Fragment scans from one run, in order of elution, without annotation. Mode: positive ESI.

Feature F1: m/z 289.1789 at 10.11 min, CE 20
41.0395 754
42.0339 245
43.0180 459
44.0493 409
53.0379 335
57.0359 319
57.0705 476
60.9870 178
67.0537 355
71.0832 221
91.0539 282
106.0747 218
107.0496 154
115.0539 999
116.0576 255
122.0974 141
135.0819 228
143.0477 228
146.0603 248
146.8854 164
148.1105 151
151.0741 275
159.0405 168
159.1173 141
163.0742 245
171.0437 261
174.0661 329
175.0739 302
189.0530 164
191.1055 161
192.1103 218
199.0002 164
200.0858 144
200.1130 144
201.0539 691
205.1240 151

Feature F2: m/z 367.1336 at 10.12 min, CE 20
43.0186 599
55.0544 528
60.0805 500
67.0532 614
69.0679 728
70.0639 585
117.0114 185
119.0850 471
125.0077 457
130.0627 956
131.0864 856
133.0607 471
134.0631 628
140.0336 585
141.0786 699
156.0909 471
162.0897 471
167.0391 556
177.1615 342
181.0280 556
183.1166 670
191.1031 999
199.0187 628
200.0258 357
202.0924 371
202.1636 685
213.1704 357
227.1754 699
233.2015 656
237.1089 442
266.2092 414
268.1533 771
285.2095 314
321.2084 414
324.5405 285
349.1450 528

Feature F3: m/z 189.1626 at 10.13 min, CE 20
55.0540 788
56.9633 749
67.0615 999
71.0836 538
99.0825 173
132.0919 845
147.0782 768
189.1628 365

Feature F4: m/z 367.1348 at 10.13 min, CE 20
42.0336 290
43.0547 999
54.9704 160
55.0597 176
57.0338 83
60.0819 171
67.0543 357
69.0682 155
79.0542 233
81.0691 264
121.1000 316
123.1171 155
142.0741 238
144.0891 114
150.0950 305
151.0768 166
163.1118 160
164.1528 191
166.0670 233
171.0796 160
185.0956 171
191.1020 523
208.0979 150
209.0104 233
209.1141 181
224.0201 124
237.1127 160
248.0407 217
268.1505 135
321.1829 88
333.2252 124
348.2151 124
349.2875 373

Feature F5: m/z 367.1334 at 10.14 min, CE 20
41.0388 548
55.0169 301
61.0393 419
61.0841 494
67.0538 644
81.0801 655
85.0283 999
112.9889 397
133.0981 429
145.0981 387
147.1196 881
149.1326 580
179.0849 441
181.0110 365
191.1052 795
199.0206 516
199.1095 354
207.1146 451
207.1731 494
207.9747 462
223.1433 591
227.1788 441
235.1303 494
247.1825 720
247.2086 408
261.0943 429
268.1529 634
268.1741 462
273.1828 376
314.0710 472
315.6432 344
321.2048 376
322.2393 419
323.1262 365
333.0708 441
351.1194 333

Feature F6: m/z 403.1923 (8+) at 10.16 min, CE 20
41.0377 95
43.0257 97
55.0548 134
57.0688 115
67.0556 76
81.0693 80
83.0479 88
93.0701 150
107.0858 87
123.0054 110
128.0618 113
131.0845 72
133.0985 90
135.0422 74
145.1021 168
146.0963 78
153.1257 69
157.1095 99
166.0109 115
167.0893 72
181.0103 76
184.9842 72
185.0952 69
185.1342 202
208.1810 69
217.0339 87
227.1607 711
228.1652 92
272.2090 78
323.2746 115
331.2083 191
367.2115 92
385.3093 320
386.3120 177
403.1909 999
406.1861 85

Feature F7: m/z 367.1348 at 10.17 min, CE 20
41.0379 443
67.0545 426
69.0713 313
71.0118 374
71.0849 391
85.0281 834
109.1034 573
115.0516 600
120.0494 452
131.0846 374
133.1007 382
136.1177 278
145.1000 261
147.1175 573
153.9733 296
154.0748 495
171.0898 321
181.0091 330
185.1315 321
191.1040 712
192.1481 278
199.0210 999
200.1843 226
201.0217 269
207.1372 382
227.1759 400
233.1174 321
239.1772 348
241.0667 313
253.1931 547
269.1550 287
285.1464 296
303.2001 261
323.2729 435
341.2616 296
349.1897 304

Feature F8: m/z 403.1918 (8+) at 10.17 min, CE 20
56.0580 179
57.0701 226
61.0410 226
107.0852 157
119.0849 141
131.0854 119
145.0987 119
147.0453 110
175.1129 107
188.1492 145
189.0533 141
192.0672 132
193.1554 101
199.0249 113
200.1509 132
201.1234 138
213.1608 113
214.1401 160
215.0889 135
227.1601 933
228.1624 173
253.1960 101
253.6179 104
276.2672 91
283.0635 220
303.0687 129
321.1490 85
331.2085 154
357.1110 122
367.3025 91
385.1281 138
385.3103 270
386.3101 91
403.1950 999
405.2697 101
967.4501 160

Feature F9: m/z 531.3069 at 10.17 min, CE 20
41.0377 76
43.0536 53
44.0490 111
60.0800 99
81.0688 87
85.0284 168
95.0831 87
109.1006 60
118.0309 69
123.0787 57
138.0618 65
144.1023 111
155.0866 67
183.1018 59
197.0769 69
199.0918 60
207.1727 63
212.2395 87
230.2463 137
231.2490 83
232.2567 59
241.0591 61
256.1537 77
257.1498 51
272.2039 57
282.2794 60
284.1763 51
301.2063 51
305.1829 63
309.2036 132
322.2705 67
340.2827 101
357.2387 101
358.2975 81
402.2625 89
531.3091 999

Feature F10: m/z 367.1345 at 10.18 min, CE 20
41.0419 428
42.0114 231
43.0535 320
45.0365 333
57.0704 313
60.0803 917
61.0385 299
61.0767 286
67.0543 353
85.0248 558
117.0674 286
137.0588 265
140.0685 272
141.0140 286
161.0900 258
161.1323 306
174.0562 360
177.1623 353
185.1281 258
191.1038 965
194.1087 286
199.0195 999
217.0298 313
231.1775 231
242.1349 353
242.1913 218
247.9653 251
250.1184 286
253.1911 258
255.2128 347
267.1708 374
269.1498 422
279.1114 258
290.2302 408
349.1096 286
351.1828 251

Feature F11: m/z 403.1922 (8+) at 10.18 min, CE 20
41.0372 129
53.0427 143
55.0182 209
55.0540 355
57.0334 185
61.0399 178
69.0704 125
79.0536 205
81.0679 174
105.0697 132
121.0640 167
123.0437 153
127.0208 178
128.0630 195
131.0844 167
136.0375 122
200.1533 188
206.1249 125
216.1828 146
217.1084 139
225.1474 132
227.1606 999
239.1746 146
244.1990 139
246.1924 129
256.1761 143
294.1477 233
295.2401 150
313.1831 132
314.1819 146
331.2054 244
346.9720 132
358.1958 129
384.2352 139
385.3080 647
403.1920 815

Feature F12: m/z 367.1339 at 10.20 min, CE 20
41.0382 444
43.0538 973
45.0335 490
55.0179 490
55.0543 307
57.5767 222
69.0708 849
81.0661 320
85.1019 216
93.0689 294
123.0805 235
126.0204 261
133.1004 242
135.0789 222
145.1005 307
149.1324 274
159.1155 248
173.1312 196
179.1424 196
181.0069 314
185.1316 346
199.0213 999
210.1547 255
211.1331 314
229.1196 229
232.1661 209
248.0780 372
262.1286 222
263.1992 314
268.1503 790
270.0893 189
287.1994 229
300.2049 261
312.1989 255
331.1881 320
350.2856 366

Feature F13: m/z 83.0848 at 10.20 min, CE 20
72.9440 999

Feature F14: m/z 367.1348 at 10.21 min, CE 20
41.0384 609
57.0321 396
57.0695 704
60.0801 709
69.0687 999
81.0693 325
85.0279 491
85.0421 325
85.1035 225
105.0697 266
109.0990 349
124.1288 325
129.0697 248
129.0785 260
133.1004 266
137.0586 231
159.1151 254
163.1097 231
163.1492 278
180.0269 260
184.0683 296
191.1053 455
199.0208 763
200.0221 242
209.9933 319
217.0320 331
217.1918 219
224.1349 290
225.1601 260
227.1283 260
227.1758 236
253.1409 467
269.1556 296
293.0780 296
309.2031 591
367.1384 231

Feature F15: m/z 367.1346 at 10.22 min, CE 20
40.0272 211
41.0379 295
43.0177 211
43.0545 180
44.0128 194
45.0333 378
53.0470 308
58.0643 220
60.0804 858
61.0407 343
69.0702 559
85.0282 246
87.0411 145
95.0844 158
141.0026 158
145.1004 145
170.1059 163
170.9328 176
171.0787 207
184.0733 154
185.1279 189
187.1066 185
187.1500 312
199.0218 414
202.1276 202
235.1640 172
253.1588 150
257.1524 158
268.1509 999
309.2042 194
322.2009 154
323.1808 260
331.1887 251
331.2341 158
336.2502 180
348.1849 167

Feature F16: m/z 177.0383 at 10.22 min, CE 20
48.7271 164
54.7096 164
69.0325 999
69.4223 164
70.2761 164
115.0550 236
121.7083 164
131.9315 164
134.0469 236
139.5336 164

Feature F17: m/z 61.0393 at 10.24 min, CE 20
59.9990 999

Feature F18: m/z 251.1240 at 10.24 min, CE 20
41.0381 194
41.0471 199
43.0167 245
43.0537 530
45.0332 224
51.0234 306
53.0400 240
54.0131 46
55.0551 209
56.0597 153
57.0700 999
61.0839 163
67.0525 515
67.9633 46
87.0805 250
98.0942 270
107.0500 138
113.6427 138
120.0821 138
121.0834 219
128.0595 209
133.0620 143
145.1023 428
149.1344 184
151.0736 127
163.0735 224
166.0836 148
175.0718 97
179.0831 306
188.0885 250
193.1225 127
197.0769 285
208.1771 148

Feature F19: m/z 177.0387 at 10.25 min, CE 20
43.0188 999
75.0215 344

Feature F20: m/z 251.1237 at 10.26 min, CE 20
53.0405 843
55.0537 960
56.9647 636
57.0710 999
65.0389 584
67.0530 441
69.0680 545
91.0513 389
95.9659 117
103.0533 376
107.0481 454
112.4900 117
119.0868 623
122.0713 337
128.1142 117
148.1108 818
157.0893 337
171.1181 726
171.9601 117
177.1259 636
179.1417 467
180.9790 234
189.1652 402
193.1227 493
195.1348 324
241.1429 350

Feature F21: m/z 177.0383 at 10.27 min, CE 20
43.0176 633
54.0350 849
56.8281 150
88.9221 150
90.9448 333
95.9535 150
114.7383 150
150.0471 999
173.8076 150

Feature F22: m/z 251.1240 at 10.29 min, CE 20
43.0547 878
43.8598 122
53.0381 851
55.0169 702
55.0518 243
56.0579 567
65.0385 688
67.0552 783
77.0402 446
81.0706 999
83.0491 635
103.0533 283
106.0779 648
109.0629 594
131.0840 554
131.8737 122
133.1003 351
135.0478 526
135.0811 648
143.2903 216
151.0370 405
153.1030 419
173.1302 351
181.7708 122
186.0961 446
189.7390 122
193.1210 702
215.4900 122
251.1271 621

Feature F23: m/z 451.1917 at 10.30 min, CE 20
55.0540 136
81.0323 118
95.0120 180
97.1009 123
105.0686 131
119.0837 146
123.0055 120
139.0752 131
148.1179 112
156.0749 160
162.9446 139
163.1476 107
173.1165 136
192.1498 120
199.0201 152
217.0312 173
231.1730 107
239.0893 118
241.2115 118
257.2262 160
275.1218 280
275.1616 999
276.1657 128
277.1014 123
277.1377 539
277.1738 288
278.1724 167
288.1428 110
295.2396 110
322.2686 107
356.4792 170
384.1543 154
414.3002 118
432.2422 115
432.2811 115
451.1909 170

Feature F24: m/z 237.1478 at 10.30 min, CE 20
41.0065 263
41.0390 966
45.0329 599
53.0433 423
55.0533 384
57.0322 132
60.9855 236
67.0531 252
73.0329 230
79.0537 565
81.0703 604
84.9133 49
85.0292 307
106.8384 49
109.0642 230
109.1099 203
125.0184 71
135.0570 209
135.0803 230
136.0870 225
149.0972 225
163.0715 192
193.1573 187
195.1019 187
195.1375 999
218.0499 291
237.1500 165

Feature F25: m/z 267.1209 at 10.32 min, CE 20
41.0389 516
43.0181 559
43.0537 225
44.0215 220
44.0285 215
44.9984 225
45.0331 469
55.0176 913
62.6093 129
67.0556 258
71.0480 272
73.0288 263
74.1666 43
79.0523 163
110.0974 158
120.0576 182
121.1922 43
125.0707 196
147.0428 416
151.1121 272
153.0525 205
165.0526 143
167.1039 234
189.0917 139
206.0596 225
207.1003 999
219.0558 253
221.0723 43
221.1893 205
223.1339 158
230.1590 153
230.3995 43
250.1417 253

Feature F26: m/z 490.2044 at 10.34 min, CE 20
41.0379 639
45.0320 408
69.0699 999
73.0284 424
82.0728 512
84.0437 392
112.0751 328
114.0643 344
131.0488 448
149.0592 376
167.0184 392
167.1423 352
170.0651 599
179.0669 336
184.1754 392
186.0661 336
191.1060 440
197.0591 336
198.0644 400
201.0900 376
202.0941 360
215.0684 456
229.0849 943
233.1392 400
241.0044 424
253.1906 344
256.8322 344
261.1451 344
269.1884 456
279.2300 384
313.1951 679
314.1713 919
315.1752 456
317.1761 360
317.2064 336
471.2321 352

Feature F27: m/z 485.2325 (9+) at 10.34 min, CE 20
45.0339 138
55.0531 51
57.0698 56
62.0591 62
69.9495 54
71.0859 78
114.0671 50
119.0868 51
132.0941 89
133.0839 83
134.1030 69
141.0187 64
142.1190 86
147.1163 53
152.1081 78
199.0314 101
205.1061 59
220.1317 79
225.0396 57
251.0938 63
257.2281 151
308.1268 53
308.1889 81
309.2021 999
310.2106 104
311.1672 66
311.1973 136
311.2140 56
325.1859 62
345.1007 56
351.2571 81
386.2059 51
468.2803 54
485.2365 163
487.2341 94
488.3123 51

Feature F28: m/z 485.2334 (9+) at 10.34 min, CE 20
43.0538 97
45.0335 220
85.1014 104
89.0597 86
99.0437 77
121.0643 122
123.0694 79
131.0806 76
145.0998 94
147.0431 94
167.0697 79
196.9769 85
199.0232 94
199.1472 68
200.1037 106
203.1328 95
217.0320 85
219.1438 77
257.2256 86
271.1607 117
273.2268 94
275.1212 68
307.1877 94
308.1848 72
309.2030 999
310.2064 115
311.1433 67
311.1648 68
311.2030 106
422.2751 149
428.1476 77
485.2358 337
487.1691 83
487.2254 286
487.2552 65
488.2267 94

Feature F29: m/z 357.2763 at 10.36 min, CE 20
42.0418 214
43.0195 303
55.0540 361
55.0659 214
65.0384 201
67.0539 593
69.0702 250
73.0288 303
80.0563 205
81.0337 223
81.0696 392
84.0796 214
91.0553 232
105.0684 227
107.0841 236
123.0420 210
125.1324 236
141.0697 303
145.0910 308
146.1054 263
147.1154 268
155.0848 227
157.1018 214
159.1154 410
161.1301 201
163.0748 205
173.0376 232
181.1218 441
187.1096 196
195.1874 232
204.0926 232
213.1550 223
215.1766 317
232.1783 272
257.1878 241
357.2766 999

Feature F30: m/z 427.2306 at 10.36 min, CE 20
41.0389 505
43.0525 902
55.0194 612
55.0535 752
73.0311 698
83.0497 601
83.0866 526
84.0810 537
103.0388 537
109.0990 548
125.0218 440
128.0640 569
130.9624 526
135.0785 569
135.1187 440
148.0727 569
156.1086 601
160.0826 430
163.1096 483
165.0903 526
195.1360 999
203.1802 548
217.1578 612
233.1870 999
250.1412 612
251.1615 784
251.1996 505
253.0849 440
253.1417 687
295.7562 623
316.2301 548
391.2043 559
392.2157 430
409.1403 559
410.1297 440
427.2245 569

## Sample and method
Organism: Homo sapiens
Mass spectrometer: Bruker TIMS tof MS
Material: urine
Extract: FASP residue (concentrate)
Run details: chromatography: Reversed phase; Bruker Intensity Solo 1.8 C18-2 (2.1 × 100 mm 1.8 μm 90 Å)
Study: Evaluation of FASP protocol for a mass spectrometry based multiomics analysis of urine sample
